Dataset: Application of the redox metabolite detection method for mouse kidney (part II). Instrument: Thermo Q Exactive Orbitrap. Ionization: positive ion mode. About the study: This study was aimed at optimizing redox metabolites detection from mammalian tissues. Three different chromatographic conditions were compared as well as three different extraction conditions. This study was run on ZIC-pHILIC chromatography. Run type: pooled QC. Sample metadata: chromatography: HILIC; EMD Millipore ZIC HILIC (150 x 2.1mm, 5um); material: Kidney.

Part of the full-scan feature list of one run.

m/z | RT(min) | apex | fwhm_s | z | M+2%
236.150 | 5.16 | 1.1e5 | 25 | - | -
150.027 | 5.16 | 1.1e5 | 12 | - | -
110.035 | 5.16 | 1.1e5 | 13 | - | -
441.946 | 5.16 | 1.0e5 | 24 | - | -
284.331 | 5.16 | 9.6e4 | 9 | - | -
153.091 | 5.16 | 9.5e4 | 34 | - | -
211.169 | 5.16 | 8.5e4 | 38 | - | -
294.264 | 5.16 | 8.1e4 | 30 | - | -
270.315 | 5.16 | 7.9e4 | 16 | - | -
136.038 | 5.16 | 7.9e4 | 9 | - | -
115.964 | 5.16 | 7.2e4 | 21 | - | -
115.095 | 5.16 | 7.0e4 | 37 | - | -
172.097 | 5.19 | 1.1e5 | 28 | - | -
303.071 | 5.19 | 1.0e5 | 32 | - | -
362.210 | 5.19 | 1.0e5 | 25 | - | -
305.303 | 5.19 | 8.8e4 | 24 | - | -
340.082 | 5.21 | 2.3e5 | 32 | - | -
149.064 | 5.21 | 1.6e5 | 40 | - | -
180.102 | 5.21 | 7.1e4 | 34 | - | -
119.035 | 5.24 | 3.8e5 | 19 | - | -
183.101 | 5.24 | 3.5e5 | 19 | - | -
210.135 | 5.24 | 1.8e5 | 18 | - | -
112.051 | 5.24 | 1.4e5 | 19 | - | -
202.992 | 5.24 | 1.4e5 | 21 | - | -
154.072 | 5.24 | 1.2e5 | 10 | - | -
354.285 | 5.24 | 1.1e5 | 139 | - | -
224.185 | 5.24 | 9.1e4 | 33 | - | -
614.484 | 5.24 | 8.7e4 | 19 | - | -
255.134 | 5.24 | 8.6e4 | 16 | - | -
137.053 | 5.26 | 7.7e5 | 18 | - | -
137.088 | 5.26 | 4.5e5 | 22 | - | -
137.058 | 5.26 | 2.9e5 | 16 | - | -
164.037 | 5.26 | 2.6e5 | 29 | - | -
121.028 | 5.26 | 2.6e5 | 37 | - | -
172.152 | 5.26 | 2.3e5 | 111 | - | -
364.136 | 5.26 | 1.6e5 | 94 | - | -
363.089 | 5.26 | 1.6e5 | 26 | - | -
193.002 | 5.26 | 1.1e5 | 22 | - | -
241.992 | 5.26 | 1.0e5 | 13 | - | -
708.488 | 5.26 | 9.2e4 | 21 | - | -
784.582 | 5.26 | 8.1e4 | 21 | - | -
275.258 | 5.26 | 7.7e4 | 10 | - | -
533.388 | 5.26 | 7.6e4 | 12 | - | -
137.002 | 5.29 | 4.4e5 | 10 | - | -
177.000 | 5.29 | 3.4e5 | 22 | - | -
448.291 | 5.29 | 2.6e5 | 97 | - | -
137.035 | 5.29 | 2.3e5 | 21 | - | -
576.982 | 5.29 | 2.2e5 | 16 | - | -
196.060 | 5.29 | 2.1e5 | 38 | - | -
128.953 | 5.29 | 2.1e5 | 52 | - | -
239.994 | 5.29 | 2.1e5 | 22 | - | -
432.238 | 5.29 | 1.8e5 | 85 | - | -
115.123 | 5.29 | 1.8e5 | 63 | - | -
197.078 | 5.29 | 1.8e5 | 12 | - | -
424.363 | 5.29 | 1.5e5 | 148 | - | -
228.098 | 5.29 | 1.4e5 | 31 | - | -
169.097 | 5.29 | 1.3e5 | 19 | - | -
471.105 | 5.29 | 1.3e5 | 91 | - | -
143.154 | 5.29 | 1.3e5 | 94 | - | -
185.165 | 5.29 | 1.1e5 | 101 | - | -
463.147 | 5.29 | 1.1e5 | 28 | - | -
156.138 | 5.29 | 1.1e5 | 100 | - | -
341.397 | 5.29 | 1.0e5 | 81 | - | -
328.175 | 5.29 | 9.3e4 | 30 | - | -
107.070 | 5.29 | 8.5e4 | 25 | - | -
404.236 | 5.29 | 8.4e4 | 37 | - | -
629.388 | 5.29 | 7.9e4 | 9 | - | -
320.316 | 5.29 | 7.6e4 | 10 | - | -
185.117 | 5.29 | 7.6e4 | 18 | - | -
364.342 | 5.29 | 7.5e4 | 19 | - | -
326.378 | 5.29 | 7.3e4 | 16 | - | -
181.010 | 5.31 | 5.1e5 | 19 | - | -
296.063 | 5.31 | 3.1e5 | 25 | - | -
320.206 | 5.31 | 2.0e5 | 16 | - | -
417.040 | 5.31 | 2.0e5 | 103 | - | -
244.111 | 5.31 | 1.7e5 | 19 | - | -
376.060 | 5.31 | 1.1e5 | 88 | - | -
657.419 | 5.31 | 1.0e5 | 19 | - | -
322.259 | 5.31 | 8.9e4 | 16 | - | -
332.279 | 5.31 | 7.7e4 | 12 | - | -
196.984 | 5.31 | 7.7e4 | 13 | - | -
611.184 | 5.31 | 7.3e4 | 30 | - | -
311.040 | 5.34 | 7.0e5 | 19 | 1 | -
229.086 | 5.34 | 8.4e4 | 10 | - | -
205.133 | 5.34 | 6.9e4 | 9 | - | -
142.086 | 5.34 | 6.7e4 | 24 | - | -
200.128 | 5.36 | 3.2e5 | 22 | - | -
146.027 | 5.36 | 1.8e5 | 29 | - | -
111.055 | 5.36 | 1.1e5 | 19 | - | -
416.001 | 5.36 | 6.2e4 | 9 | - | -
437.346 | 5.38 | 2.3e5 | 90 | - | -
117.102 | 5.38 | 1.8e5 | 103 | - | -
425.287 | 5.38 | 1.2e5 | 19 | - | -
397.159 | 5.38 | 1.0e5 | 13 | - | -
125.096 | 5.38 | 9.7e4 | 18 | - | -
186.196 | 5.38 | 7.5e4 | 21 | - | -
449.294 | 5.38 | 6.9e4 | 7 | - | -
173.092 | 5.41 | 5.7e5 | 22 | - | -
160.025 | 5.41 | 3.3e5 | 27 | - | -
178.086 | 5.41 | 2.5e5 | 19 | - | -
256.097 | 5.41 | 2.5e5 | 24 | - | -
457.080 | 5.41 | 1.2e5 | 10 | - | -
171.100 | 5.41 | 1.2e5 | 127 | - | -
245.149 | 5.41 | 9.0e4 | 15 | - | -
129.066 | 5.43 | 1.3e5 | 32 | - | -
74.098 | 5.43 | 9.1e4 | 12 | - | -
256.175 | 5.43 | 8.9e4 | 25 | - | -
240.143 | 5.43 | 7.9e4 | 7 | - | -
144.095 | 5.46 | 2.3e5 | 15 | - | -
353.107 | 5.46 | 1.7e5 | 9 | - | -
335.006 | 5.46 | 1.5e5 | 13 | - | -
360.978 | 5.46 | 1.3e5 | 97 | - | -
362.064 | 5.46 | 1.2e5 | 15 | - | -
400.254 | 5.48 | 1.0e5 | 22 | - | -
122.069 | 5.48 | 8.7e4 | 15 | - | -
275.157 | 5.48 | 6.9e4 | 12 | - | -
521.382 | 5.53 | 2.5e5 | 19 | 1 | -
635.023 | 5.53 | 1.7e5 | 21 | - | -
358.201 | 5.53 | 1.1e5 | 33 | - | -
549.413 | 5.53 | 1.0e5 | 16 | - | -
214.253 | 5.53 | 8.3e4 | 30 | - | -
848.768 | 5.53 | 8.3e4 | 9 | - | -
900.798 | 5.53 | 7.4e4 | 9 | - | -
300.201 | 5.53 | 6.6e4 | 15 | - | -
261.121 | 5.56 | 2.4e5 | 21 | - | -
202.155 | 5.56 | 2.4e5 | 16 | - | -
281.086 | 5.56 | 2.2e5 | 13 | - | -
493.350 | 5.56 | 1.8e5 | 28 | 1 | -
244.129 | 5.56 | 1.2e5 | 13 | - | -
411.147 | 5.56 | 1.2e5 | 15 | - | -
239.050 | 5.56 | 9.0e4 | 16 | - | -
176.066 | 5.56 | 8.8e4 | 16 | - | -
248.007 | 5.56 | 8.1e4 | 28 | - | -
321.042 | 5.58 | 6.2e5 | 16 | - | -
419.133 | 5.58 | 5.2e5 | 12 | - | -
234.077 | 5.58 | 2.6e5 | 27 | - | -
442.209 | 5.58 | 2.6e5 | 15 | - | -
226.118 | 5.58 | 2.5e5 | 21 | - | -
320.045 | 5.58 | 1.8e5 | 15 | - | -
602.463 | 5.58 | 1.3e5 | 21 | - | -
337.016 | 5.58 | 1.2e5 | 9 | - | -
418.137 | 5.58 | 1.1e5 | 7 | - | -
413.266 | 5.58 | 1.1e5 | 13 | - | -
523.107 | 5.58 | 1.0e5 | 12 | - | -
144.109 | 5.61 | 3.0e5 | 7 | - | -
145.099 | 5.61 | 1.9e5 | 18 | - | -
399.019 | 5.61 | 1.1e5 | 12 | - | -
422.338 | 5.61 | 9.8e4 | 19 | - | -
403.026 | 5.61 | 9.5e4 | 12 | - | -
357.283 | 5.61 | 8.7e4 | 34 | - | -
708.488 | 5.61 | 8.4e4 | 15 | - | -
370.234 | 5.61 | 8.4e4 | 15 | - | -
133.099 | 5.61 | 8.2e4 | 13 | - | -
195.087 | 5.61 | 7.8e4 | 13 | - | -
528.246 | 5.61 | 6.6e4 | 9 | - | -
219.170 | 5.63 | 5.8e5 | 15 | - | -
298.114 | 5.63 | 4.9e5 | 25 | 1 | -
229.118 | 5.63 | 3.4e5 | 22 | - | -
241.999 | 5.63 | 2.3e5 | 28 | - | -
132.097 | 5.63 | 1.3e5 | 24 | - | -
441.213 | 5.63 | 9.1e4 | 9 | - | -
138.116 | 5.63 | 8.4e4 | 15 | - | -
414.178 | 5.66 | 2.8e5 | 12 | - | -
240.143 | 5.66 | 1.1e5 | 12 | - | -
630.494 | 5.66 | 9.8e4 | 16 | - | -
875.788 | 5.66 | 8.3e4 | 12 | - | -
316.087 | 5.68 | 2.8e5 | 18 | - | -
127.039 | 5.68 | 1.0e5 | 19 | - | -
337.144 | 5.68 | 9.9e4 | 31 | - | -
309.227 | 5.68 | 8.1e4 | 18 | - | -
589.122 | 5.68 | 7.5e4 | 6 | - | -
399.251 | 5.71 | 5.4e5 | 218 | - | -
259.103 | 5.71 | 5.2e5 | 22 | - | -
204.202 | 5.71 | 2.3e5 | 7 | - | -
205.119 | 5.71 | 2.3e5 | 7 | - | -
344.118 | 5.71 | 1.8e5 | 15 | - | -
166.047 | 5.71 | 1.4e5 | 16 | - | -
600.520 | 5.71 | 1.1e5 | 12 | - | -
158.081 | 5.71 | 1.0e5 | 12 | - | -
90.091 | 5.71 | 9.7e4 | 40 | - | -
284.331 | 5.71 | 9.3e4 | 22 | - | -
676.208 | 5.71 | 9.0e4 | 18 | - | -
292.284 | 5.71 | 7.6e4 | 18 | - | -
151.144 | 5.73 | 3.8e5 | 13 | - | -
200.032 | 5.73 | 2.1e5 | 16 | - | -
287.221 | 5.73 | 1.2e5 | 59 | - | -
269.124 | 5.73 | 1.1e5 | 24 | - | -
617.179 | 5.73 | 9.7e4 | 18 | - | -
125.096 | 5.73 | 8.5e4 | 7 | - | -
241.079 | 5.73 | 7.8e4 | 15 | - | -
252.997 | 5.75 | 1.5e5 | 116 | - | -
98.984 | 5.75 | 1.3e5 | 7 | - | -
142.123 | 5.75 | 9.7e4 | 18 | - | -
453.142 | 5.75 | 8.7e4 | 9 | - | -
408.188 | 5.78 | 3.3e5 | 15 | - | -
152.071 | 5.78 | 2.4e5 | 15 | - | -
389.090 | 5.78 | 2.1e5 | 12 | - | -
162.063 | 5.78 | 2.1e5 | 18 | - | -
443.082 | 5.78 | 1.6e5 | 16 | - | -
237.169 | 5.78 | 1.1e5 | 94 | - | -
195.038 | 5.78 | 9.7e4 | 12 | - | -
103.956 | 5.78 | 8.4e4 | 18 | - | -
162.082 | 5.80 | 8.6e5 | 21 | - | -
291.053 | 5.80 | 1.6e5 | 9 | - | -
226.097 | 5.80 | 1.6e5 | 111 | - | -
202.119 | 5.83 | 9.1e5 | 22 | - | -
186.112 | 5.83 | 7.5e5 | 19 | - | -
117.091 | 5.83 | 2.4e5 | 28 | - | -
85.028 | 5.85 | 9.0e5 | 19 | - | -
315.149 | 5.85 | 8.4e5 | 25 | - | -
163.073 | 5.85 | 8.0e5 | 22 | - | -
205.120 | 5.85 | 6.8e5 | 13 | - | -
472.124 | 5.85 | 6.1e5 | 25 | - | -
195.102 | 5.85 | 3.2e5 | 19 | - | -
194.085 | 5.85 | 2.6e5 | 15 | - | -
395.044 | 5.85 | 2.5e5 | 13 | - | -
373.062 | 5.85 | 2.5e5 | 9 | - | -
463.118 | 5.85 | 2.5e5 | 6 | - | -
494.107 | 5.85 | 1.9e5 | 12 | - | -
144.065 | 5.88 | 6.0e5 | 21 | - | -
233.113 | 5.88 | 4.7e5 | 13 | - | -
356.279 | 5.88 | 4.4e5 | 182 | - | -
342.177 | 5.88 | 3.3e5 | 18 | - | -
310.059 | 5.88 | 2.5e5 | 9 | - | -
137.037 | 5.88 | 2.0e5 | 10 | - | -
137.003 | 5.88 | 1.6e5 | 13 | - | -
452.139 | 5.90 | 7.5e5 | 15 | - | -
474.121 | 5.90 | 3.2e5 | 13 | - | -
367.005 | 5.90 | 3.2e5 | 18 | - | -
251.000 | 5.90 | 3.0e5 | 88 | - | -
232.129 | 5.90 | 3.0e5 | 18 | - | -
362.217 | 5.90 | 2.0e5 | 9 | - | -
304.175 | 5.90 | 1.4e5 | 179 | - | -
178.131 | 5.90 | 1.2e5 | 143 | - | -
219.097 | 5.93 | 7.5e5 | 13 | - | -
100.112 | 5.93 | 6.3e5 | 80 | - | -
102.091 | 5.93 | 3.8e5 | 25 | - | -
130.086 | 5.95 | 9.1e5 | 25 | - | -
432.162 | 5.95 | 4.4e5 | 15 | - | -
106.086 | 5.95 | 3.6e5 | 9 | - | -
112.050 | 5.95 | 2.8e5 | 16 | - | -
278.269 | 5.95 | 2.6e5 | 35 | - | -
213.098 | 5.95 | 2.0e5 | 15 | - | -
141.066 | 5.98 | 8.6e5 | 12 | - | -
270.085 | 5.98 | 6.5e5 | 21 | - | -
313.052 | 5.98 | 5.1e5 | 25 | - | -
325.143 | 5.98 | 3.4e5 | 41 | - | -
294.227 | 5.98 | 2.5e5 | 187 | - | -
303.191 | 5.98 | 2.4e5 | 13 | - | -
267.134 | 6.00 | 8.6e5 | 13 | - | -
118.073 | 6.00 | 7.7e5 | 21 | - | -
400.183 | 6.00 | 4.2e5 | 13 | - | -
408.149 | 6.00 | 4.0e5 | 18 | - | -
409.183 | 6.00 | 3.9e5 | 135 | - | -
401.058 | 6.00 | 3.8e5 | 15 | - | -
219.174 | 6.00 | 3.5e5 | 173 | - | -
372.151 | 6.00 | 3.2e5 | 24 | - | -
119.035 | 6.00 | 2.7e5 | 21 | - | -
358.980 | 6.00 | 2.3e5 | 140 | - | -
526.432 | 6.00 | 2.0e5 | 19 | - | -
246.108 | 6.02 | 4.1e5 | 10 | - | -
328.011 | 6.02 | 4.1e5 | 388 | - | -
191.175 | 6.02 | 3.2e5 | 25 | - | -
488.358 | 6.02 | 2.4e5 | 18 | - | -
434.335 | 6.05 | 3.2e5 | 239 | - | -
174.128 | 6.05 | 2.4e5 | 21 | - | -
91.769 | 6.05 | 1.8e5 | 28 | - | -
309.042 | 6.07 | 9.0e5 | 29 | - | -
173.056 | 6.07 | 2.9e5 | 35 | - | -
140.068 | 6.10 | 8.9e5 | 18 | - | -
151.062 | 6.10 | 8.0e5 | 10 | - | -
322.295 | 6.10 | 3.1e5 | 154 | - | -
85.028 | 6.10 | 3.0e5 | 10 | - | -
236.222 | 6.10 | 3.0e5 | 67 | - | -
532.385 | 6.10 | 2.5e5 | 33 | - | -
239.149 | 6.10 | 2.2e5 | 25 | - | -
473.178 | 6.12 | 9.1e5 | 16 | - | -
236.162 | 6.12 | 3.4e5 | 16 | - | -
867.190 | 6.12 | 2.9e5 | 21 | - | -
440.943 | 6.12 | 2.6e5 | 10 | - | -
288.191 | 6.12 | 2.0e5 | 18 | - | -
100.076 | 6.12 | 1.8e5 | 107 | - | -
152.054 | 6.15 | 8.9e5 | 16 | - | -
258.150 | 6.15 | 2.9e5 | 15 | - | -
174.113 | 6.15 | 2.7e5 | 12 | - | -
131.162 | 6.20 | 4.5e5 | 44 | - | -
380.337 | 6.20 | 1.8e5 | 12 | - | -
118.100 | 6.22 | 6.1e5 | 9 | - | -
104.053 | 6.22 | 5.7e5 | 18 | - | -
227.079 | 6.22 | 2.6e5 | 15 | - | -
620.437 | 6.22 | 2.1e5 | 24 | - | -
416.374 | 6.22 | 2.0e5 | 101 | - | -
171.076 | 6.22 | 1.8e5 | 10 | - | -
158.118 | 6.22 | 1.6e5 | 15 | - | -
538.164 | 6.22 | 1.4e5 | 70 | - | -
359.145 | 6.24 | 6.2e5 | 18 | - | -
234.145 | 6.24 | 6.0e5 | 13 | - | -
218.139 | 6.24 | 5.9e5 | 16 | - | -
576.411 | 6.24 | 2.9e5 | 27 | - | -
374.063 | 6.24 | 2.6e5 | 56 | - | -
236.998 | 6.24 | 2.4e5 | 27 | - | -
408.273 | 6.24 | 2.2e5 | 56 | - | -
782.569 | 6.24 | 1.7e5 | 22 | - | -
136.062 | 6.24 | 1.5e5 | 25 | - | -
149.117 | 6.24 | 1.3e5 | 15 | - | -
313.143 | 6.27 | 3.9e5 | 142 | - | -
102.055 | 6.27 | 3.9e5 | 32 | - | -
793.593 | 6.27 | 1.8e5 | 22 | - | -
437.346 | 6.27 | 1.7e5 | 91 | - | -
528.036 | 6.27 | 1.6e5 | 13 | - | -
209.154 | 6.27 | 1.4e5 | 92 | - | -
146.060 | 6.27 | 1.1e5 | 10 | - | -
240.142 | 6.27 | 1.1e5 | 93 | - | -
902.816 | 6.27 | 1.1e5 | 30 | - | -
506.054 | 6.29 | 8.0e5 | 15 | 1 | -
172.060 | 6.29 | 6.2e5 | 16 | - | -
387.176 | 6.29 | 4.5e5 | 15 | - | -
545.461 | 6.29 | 3.8e5 | 76 | - | -
166.086 | 6.29 | 2.9e5 | 36 | - | -
243.053 | 6.29 | 2.7e5 | 15 | - | -
372.066 | 6.29 | 2.7e5 | 77 | - | -
206.040 | 6.29 | 2.2e5 | 27 | - | -
227.043 | 6.29 | 1.8e5 | 12 | - | -
210.197 | 6.29 | 1.5e5 | 12 | - | -
84.044 | 6.29 | 1.3e5 | 7 | - | -
236.113 | 6.29 | 1.3e5 | 92 | - | -
400.254 | 6.29 | 1.2e5 | 19 | - | -
159.092 | 6.29 | 1.2e5 | 9 | - | -
161.092 | 6.32 | 3.0e5 | 22 | - | -
503.040 | 6.32 | 2.4e5 | 13 | - | -
189.040 | 6.32 | 1.1e5 | 19 | - | -
152.071 | 6.32 | 1.1e5 | 15 | - | -
233.915 | 6.32 | 1.1e5 | 27 | - | -
121.040 | 6.32 | 1.0e5 | 18 | - | -
273.253 | 6.32 | 8.9e4 | 62 | - | -
684.613 | 6.32 | 7.6e4 | 18 | - | -
406.209 | 6.34 | 1.9e5 | 21 | - | -
272.125 | 6.34 | 9.7e4 | 10 | - | -
202.108 | 6.34 | 8.2e4 | 10 | - | -
371.101 | 6.34 | 7.6e4 | 10 | - | -
193.054 | 6.34 | 7.6e4 | 22 | - | -
203.103 | 6.37 | 6.8e5 | 19 | - | -
251.070 | 6.37 | 5.1e5 | 18 | - | -
361.016 | 6.37 | 2.6e5 | 15 | - | -
792.591 | 6.37 | 2.5e5 | 74 | - | -
147.076 | 6.37 | 1.7e5 | 16 | - | -
129.066 | 6.37 | 1.7e5 | 19 | - | -
200.165 | 6.37 | 1.4e5 | 96 | - | -
213.160 | 6.37 | 1.4e5 | 101 | - | -
114.055 | 6.37 | 1.0e5 | 16 | - | -
231.098 | 6.37 | 9.8e4 | 15 | - | -
383.022 | 6.37 | 8.2e4 | 7 | - | -
232.129 | 6.37 | 8.1e4 | 12 | - | -
316.175 | 6.39 | 3.8e5 | 21 | - | -
176.128 | 6.39 | 3.3e5 | 19 | - | -
128.953 | 6.39 | 2.9e5 | 79 | - | -
361.041 | 6.39 | 2.1e5 | 16 | - | -
512.160 | 6.39 | 1.5e5 | 19 | - | -
258.108 | 6.39 | 1.4e5 | 19 | - | -
205.082 | 6.39 | 1.4e5 | 45 | - | -
173.165 | 6.39 | 1.4e5 | 92 | - | -
169.122 | 6.39 | 1.3e5 | 91 | - | -
521.382 | 6.39 | 1.3e5 | 51 | - | -
162.112 | 6.39 | 1.3e5 | 33 | - | -
178.986 | 6.39 | 1.1e5 | 37 | - | -
206.066 | 6.39 | 1.1e5 | 48 | - | -
427.074 | 6.39 | 9.7e4 | 18 | - | -
221.045 | 6.39 | 9.6e4 | 15 | - | -
253.180 | 6.39 | 9.3e4 | 52 | - | -
145.170 | 6.39 | 7.5e4 | 12 | - | -
357.283 | 6.39 | 6.5e4 | 16 | - | -
327.078 | 6.42 | 1.2e5 | 93 | - | -
159.157 | 6.42 | 1.0e5 | 86 | - | -
449.367 | 6.42 | 9.0e4 | 48 | - | -
145.986 | 6.42 | 7.6e4 | 34 | - | -
149.013 | 6.42 | 6.9e4 | 13 | - | -
203.139 | 6.44 | 1.4e5 | 18 | - | -
146.081 | 6.44 | 1.4e5 | 25 | - | -
212.104 | 6.44 | 1.4e5 | 16 | - | -
251.139 | 6.44 | 1.1e5 | 13 | - | -
197.154 | 6.44 | 8.7e4 | 25 | - | -
550.218 | 6.44 | 7.2e4 | 13 | - | -
445.179 | 6.47 | 1.6e5 | 18 | - | -
493.350 | 6.47 | 1.3e5 | 43 | - | -
229.216 | 6.47 | 1.0e5 | 83 | - | -
354.285 | 6.47 | 6.8e4 | 30 | - | -
119.016 | 6.49 | 6.6e5 | 18 | - | -
423.198 | 6.49 | 4.9e5 | 22 | 1 | -
231.000 | 6.49 | 3.6e5 | 18 | - | -
464.374 | 6.49 | 3.2e5 | 73 | - | -
136.043 | 6.49 | 2.0e5 | 15 | - | -
319.136 | 6.49 | 1.7e5 | 18 | - | -
286.996 | 6.49 | 1.5e5 | 18 | - | -
824.188 | 6.49 | 1.2e5 | 16 | - | -
282.221 | 6.49 | 1.1e5 | 76 | - | -
476.198 | 6.49 | 1.1e5 | 19 | - | -
573.492 | 6.49 | 1.0e5 | 95 | - | -
628.551 | 6.49 | 7.6e4 | 18 | - | -
611.185 | 6.49 | 7.0e4 | 40 | - | -
164.092 | 6.49 | 7.0e4 | 15 | - | -
